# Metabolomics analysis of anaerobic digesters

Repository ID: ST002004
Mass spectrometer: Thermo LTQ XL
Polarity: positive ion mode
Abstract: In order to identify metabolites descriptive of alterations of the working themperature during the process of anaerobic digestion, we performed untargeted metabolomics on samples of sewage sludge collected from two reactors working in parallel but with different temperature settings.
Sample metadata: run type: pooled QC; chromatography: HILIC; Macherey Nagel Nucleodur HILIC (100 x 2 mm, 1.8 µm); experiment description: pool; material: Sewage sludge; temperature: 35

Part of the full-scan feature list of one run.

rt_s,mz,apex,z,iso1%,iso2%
473,164.140,1.1e4,-,-,-
473,232.190,9.8e3,-,-,-
473,409.761,8.1e3,-,-,-
474,392.749,1.1e4,-,-,-
475,387.246,1.3e4,-,-,-
475,95.060,1.3e4,-,-,-
475,286.107,1.2e4,-,-,-
475,253.085,1.0e4,-,-,-
475,124.086,9.4e3,-,-,-
475,79.029,8.4e3,-,-,-
476,180.138,3.4e4,-,-,-
476,114.091,1.8e4,-,-,-
476,358.287,1.2e4,-,-,-
476,368.752,1.9e4,-,-,-
476,267.170,1.2e4,-,-,-
476,171.068,7.7e3,-,-,-
477,178.122,1.9e4,-,-,-
479,325.068,8.5e3,-,-,-
480,245.186,3.8e5,1,8,-
480,390.764,2.4e4,-,-,-
480,380.301,1.7e4,2,54,-
481,60.044,3.3e5,-,-,-
481,300.289,9.7e3,-,-,-
481,415.291,9.4e3,-,-,-
481,107.055,8.7e3,-,-,-
482,472.315,9.5e4,2,52,-
482,423.275,4.7e4,1,20,-
482,192.141,3.2e4,-,-,-
482,164.106,2.9e4,-,-,-
482,433.739,2.6e4,2,72,-
482,483.312,1.7e4,-,-,-
482,266.157,1.7e4,-,-,-
483,453.343,1.3e5,2,46,-
483,138.091,4.3e4,-,-,-
483,444.205,1.3e4,-,-,-
483,491.298,1.3e4,-,-,-
484,81.988,2.3e4,-,-,-
484,109.076,2.2e4,-,-,-
484,500.379,2.1e4,-,-,-
484,590.425,9.4e3,-,-,-
484,83.060,9.3e3,-,-,-
485,202.180,3.7e4,1,15,-
485,423.776,2.1e4,-,-,-
485,402.314,1.6e4,-,-,-
485,121.064,1.4e4,-,-,-
485,268.103,1.4e4,-,-,-
485,111.091,1.2e4,-,-,-
485,124.088,1.0e4,-,-,-
485,189.032,8.7e3,-,-,-
485,364.091,8.5e3,-,-,-
485,524.305,7.8e3,-,-,-
486,60.044,3.7e5,-,-,-
486,286.119,3.3e4,-,-,-
486,316.223,2.6e4,-,-,-
486,412.778,2.4e4,2,56,-
486,295.165,2.1e4,-,-,-
486,330.238,1.7e4,-,-,-
486,100.112,1.4e4,-,-,-
486,146.094,9.5e3,-,-,-
486,212.086,9.5e3,-,-,-
486,269.099,8.3e3,-,-,-
487,112.895,2.3e4,-,-,-
487,409.259,2.0e4,-,-,-
487,334.274,1.2e4,-,-,-
487,146.980,1.0e4,-,-,-
487,414.761,8.3e3,-,-,-
488,419.724,1.0e4,-,-,-
488,446.291,9.1e3,-,-,-
488,281.149,8.3e3,-,-,-
488,384.082,7.8e3,-,-,-
489,118.086,6.5e4,-,-,-
489,445.288,5.3e4,2,36,-
489,435.252,1.1e4,-,-,-
489,249.126,1.0e4,-,-,-
489,420.226,9.4e3,-,-,-
490,192.141,3.2e4,-,-,-
490,400.253,1.1e4,-,-,-
491,232.144,7.8e3,-,-,-
492,455.752,2.5e4,2,56,-
492,109.076,1.8e4,-,-,-
492,434.791,1.7e4,-,-,-
492,424.326,1.6e4,2,66,-
493,165.109,1.6e5,1,4,-
493,117.113,5.0e4,-,-,-
493,237.123,2.5e4,-,-,-
493,409.760,1.2e4,-,-,-
493,164.049,1.0e4,-,-,-
494,60.044,3.6e5,-,-,-
494,164.106,4.5e4,-,-,-
494,102.074,2.0e4,-,-,-
494,446.340,1.9e4,-,-,-
494,286.122,1.3e4,-,-,-
494,330.336,8.7e3,-,-,-
494,431.272,2.3e4,2,58,-
494,286.106,1.6e4,-,-,-
495,73.076,9.9e3,-,-,-
495,164.120,9.2e3,-,-,-
496,166.106,9.4e4,-,-,-
496,477.765,3.2e4,-,-,-
496,325.073,1.8e4,-,-,-
496,446.842,1.1e4,-,-,-
496,441.306,8.2e3,-,-,-
497,456.804,1.2e4,2,63,-
498,253.085,1.8e4,-,-,-
498,488.230,1.1e4,-,-,-
499,467.300,4.5e4,2,59,-
499,468.354,1.7e4,-,-,-
499,458.296,1.6e4,-,-,-
499,478.267,1.6e4,-,-,-
499,346.233,1.6e4,-,-,-
499,444.280,1.0e4,-,-,-
500,231.170,2.2e5,1,13,-
500,478.817,1.7e4,-,-,-
500,411.321,1.3e4,-,-,-
500,334.045,1.1e4,-,-,-
500,376.321,9.1e3,-,-,-
500,254.156,8.9e3,-,-,-
500,547.402,8.5e3,-,-,-
500,378.321,8.1e3,-,-,-
500,77.071,7.9e3,-,-,-
501,165.109,1.5e5,1,6,-
501,97.076,1.1e4,-,-,-
501,104.107,8.3e3,-,-,-
502,441.737,1.3e4,-,-,-
502,263.179,9.0e3,-,-,-
503,273.030,1.2e4,-,-,-
503,146.094,1.1e4,-,-,-
503,182.031,7.9e3,-,-,-
503,500.831,1.3e4,-,-,-
503,267.134,1.1e4,-,-,-
503,69.044,9.1e3,-,-,-
503,350.207,8.5e3,-,-,-
503,82.970,8.4e3,-,-,-
504,350.068,5.3e4,-,-,-
504,453.285,2.5e4,-,-,-
504,268.103,1.5e4,-,-,-
505,286.106,1.6e4,-,-,-
505,685.486,1.5e4,-,-,-
505,212.086,1.3e4,-,-,-
505,490.366,1.2e4,-,-,-
505,107.055,9.3e3,-,-,-
506,60.044,3.5e5,-,-,-
506,489.313,5.8e4,2,48,-
506,499.778,3.4e4,2,43,-
507,146.093,1.4e4,-,-,-
507,453.787,1.3e4,-,-,-
508,512.880,1.0e4,-,-,-
509,463.750,1.8e4,-,-,-
509,335.037,1.0e4,-,-,-
509,249.127,8.7e3,-,-,-
509,351.072,7.8e3,-,-,-
510,359.229,1.5e4,-,-,-
510,326.066,1.5e4,-,-,-
510,522.843,1.2e4,-,-,-
510,146.099,1.1e4,-,-,-
510,364.091,9.5e3,-,-,-
510,585.408,8.1e3,-,-,-
511,118.086,9.3e4,-,-,-
511,109.076,1.7e4,-,-,-
511,330.264,1.3e4,-,-,-
512,200.023,3.4e5,-,-,-
512,101.071,3.2e5,-,-,-
512,302.207,3.3e4,-,-,-
512,314.280,1.3e4,-,-,-
512,401.276,1.2e4,-,-,-
512,556.385,8.3e3,-,-,-
512,98.975,7.9e3,-,-,-
512,512.378,9.6e3,-,-,-
513,532.256,1.4e4,-,-,-
513,537.848,9.0e3,-,-,-
513,611.356,8.5e3,-,-,-
513,387.259,8.0e3,-,-,-
514,117.113,2.3e5,-,-,-
514,521.791,2.6e4,2,39,-
514,205.097,2.4e4,-,-,-
514,200.139,9.6e3,-,-,-
515,333.042,1.0e5,-,-,-
515,511.326,3.6e4,2,64,-
515,475.298,2.0e4,2,56,-
515,485.763,1.9e4,-,-,-
515,207.159,1.1e4,-,-,-
515,66.149,9.0e3,-,-,-
516,60.044,3.4e5,-,-,-
516,554.269,1.4e4,-,-,-
516,164.116,1.3e4,-,-,-
516,336.191,1.1e4,-,-,-
516,300.132,9.5e3,-,-,-
517,153.090,7.7e4,-,-,-
517,155.154,9.0e3,-,-,-
517,158.153,7.8e3,-,-,-
518,223.107,1.3e4,-,-,-
519,533.339,3.3e4,2,56,-
519,543.804,2.1e4,-,-,-
519,370.998,2.1e4,-,-,-
519,293.127,1.1e4,-,-,-
519,130.097,1.1e4,-,-,-
519,59.054,8.6e3,-,-,-
519,463.751,8.1e3,-,-,-
520,166.086,2.2e5,1,8,-
520,117.113,1.8e5,-,-,-
